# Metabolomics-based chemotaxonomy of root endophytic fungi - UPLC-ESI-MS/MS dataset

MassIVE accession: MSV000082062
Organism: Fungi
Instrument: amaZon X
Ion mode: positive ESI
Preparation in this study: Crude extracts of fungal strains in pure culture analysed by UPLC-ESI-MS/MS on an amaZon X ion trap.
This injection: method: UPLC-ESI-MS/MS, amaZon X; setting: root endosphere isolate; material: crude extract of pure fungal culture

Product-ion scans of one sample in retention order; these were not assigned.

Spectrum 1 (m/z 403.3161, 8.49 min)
|peak_mz|Relative intensity %|
|:---|:---|
|189.120|7|
|263.022|9|
|339.199|6|
|349.153|13|
|357.211|9|
|367.191|58|
|368.155|13|
|384.187|7|
|385.189|100|
|386.201|19|

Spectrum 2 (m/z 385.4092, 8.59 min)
|peak_mz|Relative intensity %|
|:---|:---|
|187.104|12|
|215.037|17|
|233.123|22|
|247.014|16|
|285.078|16|
|339.143|26|
|349.154|34|
|366.090|19|
|367.172|100|
|368.101|13|

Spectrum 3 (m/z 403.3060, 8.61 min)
|peak_mz|Relative intensity %|
|:---|:---|
|263.049|10|
|277.029|9|
|343.035|13|
|345.030|16|
|349.103|14|
|367.180|67|
|384.148|25|
|384.375|9|
|385.189|100|
|386.133|18|

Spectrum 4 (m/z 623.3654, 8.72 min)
|peak_mz|Relative intensity %|
|:---|:---|
|275.026|85|
|276.037|21|
|563.016|24|
|578.997|100|
|580.019|88|
|580.983|26|
|604.032|30|
|605.158|40|
|606.150|24|
|607.165|32|

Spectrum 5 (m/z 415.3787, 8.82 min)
|peak_mz|Relative intensity %|
|:---|:---|
|119.035|100|
|120.007|7|
|127.007|7|
|132.955|9|
|246.991|7|
|259.048|7|
|276.986|10|
|295.071|39|
|296.075|4|
|397.122|16|

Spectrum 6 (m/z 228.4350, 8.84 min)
|peak_mz|Relative intensity %|
|:---|:---|
|134.107|25|
|134.897|21|
|166.116|16|
|176.928|24|
|181.061|100|
|190.835|19|
|208.053|22|
|208.897|24|
|216.089|16|
|226.929|33|

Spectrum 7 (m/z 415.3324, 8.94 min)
|peak_mz|Relative intensity %|
|:---|:---|
|119.045|100|
|120.077|12|
|126.957|7|
|133.045|14|
|247.016|5|
|258.980|5|
|277.012|12|
|279.011|9|
|295.025|36|
|397.105|18|

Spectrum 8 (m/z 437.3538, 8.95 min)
|peak_mz|Relative intensity %|
|:---|:---|
|241.031|7|
|303.039|100|
|304.059|12|
|321.116|7|
|375.987|7|
|377.121|8|
|378.097|7|
|402.043|8|
|417.186|8|
|419.195|19|

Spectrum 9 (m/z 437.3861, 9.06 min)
|peak_mz|Relative intensity %|
|:---|:---|
|293.933|11|
|295.135|13|
|303.048|100|
|304.035|29|
|323.041|10|
|401.127|16|
|417.178|13|
|418.158|19|
|419.168|35|
|420.176|14|

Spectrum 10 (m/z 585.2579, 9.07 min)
|peak_mz|Relative intensity %|
|:---|:---|
|251.111|5|
|293.182|36|
|294.137|17|
|357.164|6|
|415.194|7|
|481.175|8|
|525.148|100|
|526.168|29|
|565.173|8|
|566.199|10|

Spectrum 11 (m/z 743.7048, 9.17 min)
|peak_mz|Relative intensity %|
|:---|:---|
|219.965|6|
|355.077|17|
|395.162|22|
|396.240|5|
|423.143|100|
|423.779|6|
|424.145|20|
|512.198|15|
|675.172|27|
|676.151|7|

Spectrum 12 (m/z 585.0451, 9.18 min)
|peak_mz|Relative intensity %|
|:---|:---|
|293.135|61|
|294.211|17|
|331.058|37|
|397.177|17|
|415.171|16|
|525.155|100|
|526.238|28|
|565.185|41|
|568.190|15|
|569.132|9|

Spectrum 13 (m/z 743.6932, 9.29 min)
|peak_mz|Relative intensity %|
|:---|:---|
|219.998|9|
|355.087|13|
|395.171|18|
|423.140|100|
|424.157|20|
|494.175|8|
|512.128|15|
|513.151|8|
|675.151|17|
|725.169|7|

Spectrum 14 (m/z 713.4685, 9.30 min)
|peak_mz|Relative intensity %|
|:---|:---|
|325.072|27|
|365.164|9|
|393.122|100|
|394.080|29|
|464.151|10|
|482.231|21|
|645.154|34|
|665.987|8|
|694.050|15|
|695.194|25|

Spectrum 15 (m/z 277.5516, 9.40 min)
|peak_mz|Relative intensity %|
|:---|:---|
|135.073|21|
|149.105|20|
|189.077|24|
|193.051|22|
|207.096|70|
|217.136|59|
|221.134|24|
|231.078|20|
|241.126|80|
|259.113|100|

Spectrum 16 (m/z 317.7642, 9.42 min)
|peak_mz|Relative intensity %|
|:---|:---|
|106.129|9|
|162.991|6|
|252.122|7|
|264.081|6|
|265.269|5|
|270.081|16|
|282.222|63|
|283.286|11|
|300.246|100|
|301.374|9|

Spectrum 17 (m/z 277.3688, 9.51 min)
|peak_mz|Relative intensity %|
|:---|:---|
|121.092|28|
|135.075|47|
|149.068|53|
|171.087|29|
|175.078|24|
|207.111|55|
|217.157|68|
|231.094|24|
|241.134|100|
|259.130|75|

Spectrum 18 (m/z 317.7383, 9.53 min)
|peak_mz|Relative intensity %|
|:---|:---|
|120.021|13|
|216.873|14|
|264.144|14|
|265.150|12|
|271.029|19|
|280.168|38|
|282.234|65|
|298.172|29|
|299.139|64|
|300.256|100|

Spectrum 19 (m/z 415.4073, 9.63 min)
|peak_mz|Relative intensity %|
|:---|:---|
|119.069|100|
|120.054|16|
|126.967|12|
|133.013|16|
|220.037|60|
|295.095|40|
|368.105|14|
|396.263|47|
|397.148|40|
|398.918|9|

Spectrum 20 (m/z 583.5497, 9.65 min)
|peak_mz|Relative intensity %|
|:---|:---|
|291.051|29|
|293.108|100|
|397.161|37|
|415.255|49|
|417.202|40|
|525.206|21|
|547.291|27|
|565.231|58|
|566.263|27|
|567.198|22|

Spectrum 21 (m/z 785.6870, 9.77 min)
|peak_mz|Relative intensity %|
|:---|:---|
|220.023|6|
|355.090|13|
|395.221|19|
|423.108|100|
|424.160|15|
|536.212|8|
|554.214|16|
|555.304|5|
|717.298|21|
|718.247|6|

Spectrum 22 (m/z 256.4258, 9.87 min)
|peak_mz|Relative intensity %|
|:---|:---|
|123.053|6|
|171.054|4|
|182.920|100|
|183.134|43|
|184.150|4|
|195.084|6|
|199.967|21|
|208.866|6|
|220.180|8|
|239.052|5|

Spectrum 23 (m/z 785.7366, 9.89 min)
|peak_mz|Relative intensity %|
|:---|:---|
|395.185|17|
|423.123|100|
|424.109|19|
|487.069|27|
|489.102|41|
|536.116|18|
|717.273|20|
|766.209|37|
|767.277|25|
|768.137|28|

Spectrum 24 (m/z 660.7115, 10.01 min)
|peak_mz|Relative intensity %|
|:---|:---|
|221.025|9|
|267.116|8|
|319.165|9|
|353.127|7|
|503.184|32|
|580.246|9|
|642.270|7|
|643.302|100|
|643.999|6|
|644.311|21|

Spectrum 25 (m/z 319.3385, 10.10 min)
|peak_mz|Relative intensity %|
|:---|:---|
|107.022|6|
|149.147|6|
|247.772|11|
|278.960|15|
|299.124|62|
|299.307|13|
|300.252|23|
|301.143|100|
|302.179|7|
|317.053|7|

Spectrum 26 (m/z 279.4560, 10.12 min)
|peak_mz|Relative intensity %|
|:---|:---|
|149.060|47|
|161.064|21|
|163.090|21|
|167.012|21|
|177.081|31|
|195.127|22|
|219.133|23|
|243.164|100|
|244.132|30|
|261.163|98|

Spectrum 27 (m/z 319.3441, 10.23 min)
|peak_mz|Relative intensity %|
|:---|:---|
|218.860|19|
|226.764|17|
|229.991|12|
|252.129|15|
|275.118|14|
|282.272|50|
|299.101|73|
|299.683|12|
|300.288|47|
|301.147|100|

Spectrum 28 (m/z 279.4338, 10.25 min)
|peak_mz|Relative intensity %|
|:---|:---|
|121.092|20|
|135.058|36|
|149.054|38|
|177.113|26|
|179.086|100|
|180.070|21|
|195.056|21|
|243.161|64|
|259.111|22|
|261.170|70|

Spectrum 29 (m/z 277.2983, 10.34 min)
|peak_mz|Relative intensity %|
|:---|:---|
|135.102|21|
|149.046|10|
|159.038|6|
|163.072|10|
|175.100|6|
|179.073|100|
|180.017|9|
|235.102|31|
|241.089|7|
|259.147|9|

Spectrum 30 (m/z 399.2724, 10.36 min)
|peak_mz|Relative intensity %|
|:---|:---|
|198.976|36|
|225.006|2|
|296.276|11|
|299.088|100|
|300.101|12|
|338.978|2|
|358.067|2|
|381.195|10|
|381.968|3|
|382.306|5|

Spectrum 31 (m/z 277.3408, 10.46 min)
|peak_mz|Relative intensity %|
|:---|:---|
|121.071|45|
|149.091|48|
|161.061|50|
|163.082|47|
|165.096|65|
|179.069|65|
|189.047|43|
|231.131|45|
|241.123|91|
|259.145|100|

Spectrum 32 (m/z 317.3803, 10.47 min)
|peak_mz|Relative intensity %|
|:---|:---|
|106.056|17|
|188.990|18|
|216.886|29|
|269.209|17|
|294.795|25|
|297.348|26|
|298.211|100|
|299.022|17|
|299.303|26|
|305.077|18|

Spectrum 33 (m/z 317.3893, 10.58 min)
|peak_mz|Relative intensity %|
|:---|:---|
|106.082|100|
|109.084|42|
|216.775|100|
|269.150|58|
|273.948|59|
|289.147|38|
|298.093|59|
|298.324|55|
|298.982|99|
|306.084|52|

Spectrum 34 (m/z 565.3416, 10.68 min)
|peak_mz|Relative intensity %|
|:---|:---|
|293.067|32|
|294.058|8|
|295.066|50|
|296.112|4|
|311.082|4|
|445.194|65|
|446.197|20|
|505.177|100|
|506.171|28|
|507.168|3|

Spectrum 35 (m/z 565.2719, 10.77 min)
|peak_mz|Relative intensity %|
|:---|:---|
|255.052|5|
|293.060|30|
|295.055|48|
|296.068|6|
|445.188|63|
|446.146|27|
|505.181|100|
|506.183|23|
|547.151|8|
|549.176|4|

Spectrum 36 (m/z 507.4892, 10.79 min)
|peak_mz|Relative intensity %|
|:---|:---|
|293.101|23|
|294.055|2|
|295.048|28|
|296.024|3|
|387.170|35|
|388.219|8|
|389.203|3|
|447.191|100|
|448.230|27|
|449.155|5|

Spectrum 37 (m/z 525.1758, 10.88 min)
|peak_mz|Relative intensity %|
|:---|:---|
|151.972|35|
|179.988|14|
|181.022|11|
|293.042|100|
|294.100|18|
|295.093|12|
|337.091|16|
|363.109|16|
|407.140|55|
|408.094|9|

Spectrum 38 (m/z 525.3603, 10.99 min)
|peak_mz|Relative intensity %|
|:---|:---|
|152.000|42|
|181.008|12|
|293.057|100|
|293.961|12|
|295.041|24|
|337.075|13|
|361.167|15|
|363.108|15|
|393.093|33|
|421.106|22|

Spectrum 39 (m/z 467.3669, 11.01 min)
|peak_mz|Relative intensity %|
|:---|:---|
|178.999|16|
|194.995|19|
|221.056|15|
|235.054|46|
|236.057|100|
|237.106|23|
|279.088|14|
|305.180|7|
|349.107|48|
|363.053|9|

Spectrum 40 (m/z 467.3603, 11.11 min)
|peak_mz|Relative intensity %|
|:---|:---|
|151.038|8|
|179.043|14|
|221.008|20|
|235.046|58|
|236.057|100|
|237.069|18|
|279.096|19|
|303.090|10|
|335.132|25|
|349.069|11|

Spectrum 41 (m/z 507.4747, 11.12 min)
|peak_mz|Relative intensity %|
|:---|:---|
|293.063|28|
|295.055|31|
|296.060|4|
|311.104|5|
|381.152|14|
|387.165|18|
|388.217|6|
|421.157|11|
|447.187|100|
|448.217|24|

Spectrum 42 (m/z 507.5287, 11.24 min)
|peak_mz|Relative intensity %|
|:---|:---|
|293.035|49|
|295.085|53|
|373.234|18|
|375.321|24|
|381.077|73|
|382.109|19|
|387.184|35|
|421.087|35|
|447.170|100|
|448.170|30|

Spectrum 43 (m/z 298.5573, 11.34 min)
|peak_mz|Relative intensity %|
|:---|:---|
|139.103|21|
|166.841|21|
|178.969|26|
|185.821|29|
|198.872|39|
|256.897|20|
|279.039|64|
|279.974|60|
|281.184|100|
|283.022|55|

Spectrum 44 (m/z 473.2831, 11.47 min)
|peak_mz|Relative intensity %|
|:---|:---|
|247.053|18|
|248.015|15|
|315.047|37|
|429.800|16|
|430.987|12|
|440.271|19|
|454.214|15|
|455.261|100|
|456.147|28|
|457.173|20|

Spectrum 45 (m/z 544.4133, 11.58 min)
|peak_mz|Relative intensity %|
|:---|:---|
|175.058|14|
|251.106|8|
|269.122|7|
|365.268|6|
|377.241|100|
|378.297|27|
|393.276|24|
|411.247|16|
|412.279|6|
|529.256|6|

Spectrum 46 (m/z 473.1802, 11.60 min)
|peak_mz|Relative intensity %|
|:---|:---|
|315.044|16|
|425.886|10|
|427.258|24|
|430.395|12|
|439.324|11|
|445.246|14|
|453.240|27|
|454.167|14|
|455.220|100|
|456.279|28|

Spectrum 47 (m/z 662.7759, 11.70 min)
|peak_mz|Relative intensity %|
|:---|:---|
|218.040|12|
|336.095|82|
|337.114|16|
|354.090|11|
|449.196|37|
|450.171|10|
|549.210|100|
|550.215|29|
|551.250|14|
|607.330|4|

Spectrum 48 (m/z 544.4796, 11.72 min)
|peak_mz|Relative intensity %|
|:---|:---|
|377.273|95|
|378.260|69|
|393.253|45|
|411.289|32|
|485.240|100|
|486.243|30|
|525.319|45|
|526.263|42|
|527.168|20|
|528.347|24|

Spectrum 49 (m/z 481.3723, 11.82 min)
|peak_mz|Relative intensity %|
|:---|:---|
|151.959|94|
|180.024|21|
|181.030|28|
|283.078|25|
|293.075|100|
|294.034|29|
|295.084|52|
|393.100|54|
|394.089|14|
|421.121|89|

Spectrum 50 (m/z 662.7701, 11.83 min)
|peak_mz|Relative intensity %|
|:---|:---|
|336.105|53|
|337.112|14|
|449.146|13|
|495.237|36|
|496.164|15|
|549.220|66|
|551.223|100|
|552.215|41|
|607.268|65|
|608.283|16|

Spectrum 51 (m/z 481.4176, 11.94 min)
|peak_mz|Relative intensity %|
|:---|:---|
|152.012|82|
|181.017|16|
|283.127|55|
|293.064|80|
|294.030|22|
|295.052|26|
|379.037|78|
|403.203|37|
|421.123|100|
|465.182|18|

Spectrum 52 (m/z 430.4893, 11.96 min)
|peak_mz|Relative intensity %|
|:---|:---|
|301.180|7|
|311.241|100|
|312.255|21|
|317.214|21|
|318.069|4|
|332.110|14|
|333.175|6|
|370.019|4|
|411.261|11|
|412.287|6|

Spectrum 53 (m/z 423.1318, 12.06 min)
|peak_mz|Relative intensity %|
|:---|:---|
|179.039|18|
|221.037|15|
|235.069|36|
|236.077|100|
|237.059|14|
|239.061|7|
|335.128|13|
|349.071|10|
|363.083|18|
|406.320|7|

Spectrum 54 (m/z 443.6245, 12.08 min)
|peak_mz|Relative intensity %|
|:---|:---|
|261.043|29|
|303.183|37|
|325.262|23|
|407.220|66|
|408.282|26|
|420.791|17|
|424.234|100|
|425.234|99|
|426.174|18|
|427.241|17|

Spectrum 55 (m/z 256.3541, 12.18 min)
|peak_mz|Relative intensity %|
|:---|:---|
|100.124|13|
|102.051|100|
|107.081|7|
|116.050|39|
|122.991|10|
|130.092|17|
|158.086|18|
|172.103|20|
|186.171|13|
|200.064|10|

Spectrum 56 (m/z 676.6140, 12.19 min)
|peak_mz|Relative intensity %|
|:---|:---|
|218.046|15|
|336.124|83|
|337.152|15|
|350.162|43|
|449.200|16|
|463.204|27|
|549.217|55|
|550.194|11|
|563.233|100|
|564.209|20|

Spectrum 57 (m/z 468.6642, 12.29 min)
|peak_mz|Relative intensity %|
|:---|:---|
|311.256|30|
|312.275|5|
|328.228|7|
|368.311|100|
|369.295|31|
|370.418|3|
|412.294|2|

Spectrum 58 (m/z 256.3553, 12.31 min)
|peak_mz|Relative intensity %|
|:---|:---|
|102.063|83|
|107.102|30|
|116.076|72|
|163.117|25|
|172.128|23|
|183.028|88|
|185.077|27|
|219.117|78|
|233.737|40|
|237.125|100|

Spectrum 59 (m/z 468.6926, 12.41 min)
|peak_mz|Relative intensity %|
|:---|:---|
|311.219|30|
|312.297|7|
|328.288|12|
|368.343|100|
|369.305|41|
|444.047|6|
|444.832|6|
|449.273|6|
|450.281|4|
|451.227|8|

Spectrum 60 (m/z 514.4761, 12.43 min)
|peak_mz|Relative intensity %|
|:---|:---|
|203.150|5|
|215.095|6|
|255.151|7|
|297.148|11|
|311.128|6|
|381.284|100|
|382.247|31|
|435.318|5|
|454.195|6|
|468.104|5|
